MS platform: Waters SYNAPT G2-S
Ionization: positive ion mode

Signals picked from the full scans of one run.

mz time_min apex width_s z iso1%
149.021 18.89 3.3e2 1 - -
480.235 18.90 3.3e2 1 - -
337.351 18.90 2.1e2 6 - -
343.217 18.90 2.1e2 1 - -
521.256 18.91 3.5e2 2 1 38
387.241 18.91 2.1e2 7 - -
485.192 18.91 2.3e2 2 - -
868.122 18.92 2.7e2 5 - -
291.132 18.92 3.7e2 5 - -
447.246 18.93 3.9e2 4 - -
329.309 18.93 2.6e2 3 - -
343.223 18.93 4.2e2 1 - -
492.273 18.93 2.1e2 1 - -
329.241 18.94 3.7e2 2 - -
325.213 18.95 2.1e2 2 - -
331.210 18.95 2.7e2 2 - -
360.357 18.95 2.7e2 1 - -
386.741 18.95 3.9e2 3 - -
167.151 18.96 3.9e2 5 - -
491.268 18.96 3.8e2 8 - -
158.010 18.96 2.9e2 6 - -
129.100 18.96 2.7e2 2 - -
398.251 18.96 2.4e2 1 - -
325.208 18.96 2.4e2 5 - -
491.275 18.96 2.3e2 4 - -
140.000 18.97 3.9e2 4 - -
139.121 18.97 3.5e2 1 - -
295.220 18.97 2.7e2 3 - -
447.242 18.97 3.7e2 4 - -
447.248 19.02 3.9e2 5 1 31
327.226 19.02 2.1e2 3 - -
157.972 19.02 2.6e2 1 - -
171.147 19.04 2.6e2 2 - -
279.088 19.04 2.6e2 4 - -
447.242 19.05 4.0e2 5 - -
446.261 19.05 3.6e2 2 - -
866.179 19.06 3.1e2 4 1 30
387.240 19.07 2.1e2 4 - -
149.021 19.07 2.7e2 1 - -
331.208 19.08 2.2e2 3 - -
492.272 19.08 2.6e2 1 - -
154.974 19.08 2.2e2 2 - -
447.244 19.10 3.6e2 2 - -
558.408 19.12 2.2e2 1 - -
387.242 19.12 2.2e2 2 - -
343.220 19.12 2.2e2 3 - -
325.213 19.14 2.4e2 2 - -
558.412 19.14 2.3e2 1 - -
446.263 19.15 2.3e2 2 - -
158.995 19.15 4.0e2 2 - -
360.357 19.16 3.1e2 3 - -
492.269 19.17 2.0e2 4 - -
129.100 19.17 2.8e2 1 - -
343.223 19.18 3.3e2 2 - -
447.246 19.19 4.0e2 3 - -
386.738 19.19 3.5e2 1 - -
104.990 19.19 2.8e2 1 - -
325.207 19.19 2.1e2 3 - -
329.239 19.19 2.1e2 3 - -
205.158 19.20 2.2e2 3 - -
279.088 19.20 2.1e2 2 - -
329.311 19.20 2.8e2 8 - -
379.732 19.24 2.0e2 2 - -
295.221 19.24 2.6e2 5 - -
113.950 19.24 2.6e2 3 - -
198.157 19.25 2.8e2 1 - -
343.227 19.26 2.5e2 6 - -
360.355 19.26 3.6e2 2 - -
129.100 19.27 2.8e2 3 - -
139.121 19.27 2.5e2 1 - -
185.163 19.27 2.5e2 1 - -
157.972 19.28 2.8e2 3 - -
446.260 19.28 2.9e2 1 - -
124.022 19.28 3.2e2 2 - -
317.724 19.28 2.8e2 1 - -
225.192 19.29 3.0e2 3 - -
866.197 19.29 2.7e2 2 - -
331.208 19.31 3.5e2 1 - -
329.310 19.31 3.4e2 4 - -
295.219 19.31 2.4e2 3 - -
329.234 19.32 2.3e2 1 - -
143.017 19.32 2.3e2 2 - -
240.206 19.33 2.8e2 2 - -
398.248 19.33 2.3e2 3 2 61
198.156 19.34 3.0e2 1 - -
325.208 19.36 3.3e2 4 - -
167.152 19.36 2.2e2 5 - -
331.210 19.36 2.2e2 2 - -
360.357 19.37 2.7e2 2 - -
124.023 19.38 3.7e2 2 - -
268.259 19.38 2.1e2 2 - -
171.147 19.39 2.8e2 1 - -
492.271 19.39 2.5e2 3 - -
387.243 19.39 3.0e2 1 - -
143.017 19.40 2.4e2 3 - -
343.223 19.40 3.1e2 7 - -
124.023 19.41 3.3e2 1 - -
446.259 19.41 2.9e2 11 - -
448.248 19.41 2.7e2 1 1 33
139.120 19.41 2.5e2 1 - -
286.331 19.41 2.3e2 2 - -
158.010 19.41 3.2e2 3 - -
139.121 19.41 2.9e2 2 - -
360.357 19.42 3.5e2 1 - -
866.180 19.42 3.3e2 7 - -
142.033 19.43 3.2e2 1 - -
125.105 19.43 2.2e2 6 - -
104.991 19.43 2.2e2 5 - -
513.300 19.43 2.1e2 1 - -
171.110 19.43 2.1e2 10 - -
59.060 19.44 3.0e2 4 - -
387.241 19.46 3.4e2 3 - -
290.884 19.46 2.2e2 5 - -
279.090 19.48 3.1e2 4 - -
868.122 19.49 3.3e2 5 - -
171.146 19.49 2.5e2 5 - -
345.295 19.50 3.0e2 4 - -
325.212 19.50 2.7e2 7 - -
325.207 19.50 3.8e2 6 - -
129.101 19.51 4.2e2 1 - -
124.022 19.51 2.7e2 3 - -
291.129 19.53 2.3e2 3 - -
268.260 19.53 2.2e2 2 - -
142.033 19.54 3.0e2 2 - -
331.207 19.55 2.6e2 3 - -
364.235 19.55 2.5e2 1 - -
124.022 19.56 2.4e2 4 - -
332.327 19.56 2.4e2 2 - -
295.220 19.56 2.5e2 3 - -
59.060 19.58 4.0e2 2 - -
332.325 19.58 2.5e2 2 - -
491.271 19.59 4.2e2 1 - -
447.249 19.60 3.4e2 3 - -
337.351 19.60 3.0e2 1 - -
866.183 19.60 3.1e2 2 - -
331.206 19.60 2.3e2 2 - -
294.249 19.60 2.1e2 2 - -
124.024 19.61 3.4e2 1 - -
139.121 19.61 2.9e2 1 - -
868.114 19.61 2.7e2 3 - -
184.141 19.61 2.1e2 1 - -
343.222 19.62 2.1e2 2 - -
274.176 19.62 2.1e2 1 - -
198.158 19.62 2.0e2 7 - -
337.354 19.63 2.2e2 3 - -
329.311 19.63 4.0e2 7 - -
866.176 19.64 4.1e2 6 - -
330.246 19.64 2.1e2 2 - -
503.417 19.64 2.2e2 4 - -
142.033 19.65 2.6e2 4 - -
343.224 19.66 2.7e2 4 - -
291.136 19.66 2.8e2 4 - -
866.187 19.69 2.8e2 4 - -
124.022 19.70 3.4e2 4 - -
330.250 19.71 2.4e2 3 - -
503.318 19.71 2.1e2 2 - -
331.208 19.72 2.2e2 2 2 65
868.119 19.73 3.8e2 2 - -
325.210 19.73 3.3e2 3 - -
295.221 19.74 3.2e2 1 - -
463.286 19.74 2.2e2 3 - -
256.961 19.74 2.1e2 1 - -
240.226 19.74 3.7e2 2 - -
329.310 19.75 3.5e2 2 - -
129.100 19.75 3.3e2 2 - -
167.153 19.76 2.3e2 1 - -
870.306 19.76 2.2e2 3 1 39
868.127 19.76 4.0e2 6 1 44
491.272 19.77 3.8e2 2 1 38
332.325 19.77 3.8e2 2 - -
446.259 19.77 3.4e2 4 - -
448.245 19.78 2.3e2 4 - -
387.244 19.78 2.3e2 5 - -
308.228 19.79 2.2e2 2 - -
330.247 19.80 2.8e2 2 - -
387.742 19.80 2.3e2 1 - -
295.221 19.81 2.5e2 3 - -
198.157 19.81 2.2e2 5 - -
171.111 19.83 2.5e2 2 - -
268.258 19.84 3.1e2 2 - -
143.017 19.84 2.1e2 3 - -
387.245 19.84 2.3e2 2 - -
342.717 19.84 2.3e2 1 - -
142.033 19.84 2.1e2 7 - -
295.221 19.85 2.9e2 2 - -
491.274 19.85 3.0e2 2 - -
343.223 19.86 2.9e2 4 - -
359.118 19.86 2.9e2 5 - -
325.211 19.87 2.9e2 2 - -
343.290 19.87 2.7e2 2 - -
414.352 19.87 2.7e2 3 - -
331.708 19.88 2.3e2 4 - -
870.302 19.89 3.2e2 4 - -
329.236 19.89 2.4e2 3 - -
503.309 19.92 2.2e2 4 - -
866.168 19.92 2.6e2 2 - -
343.292 19.92 2.5e2 2 - -
398.248 19.92 2.1e2 5 - -
331.207 19.93 3.2e2 2 - -
240.230 19.93 2.7e2 1 - -
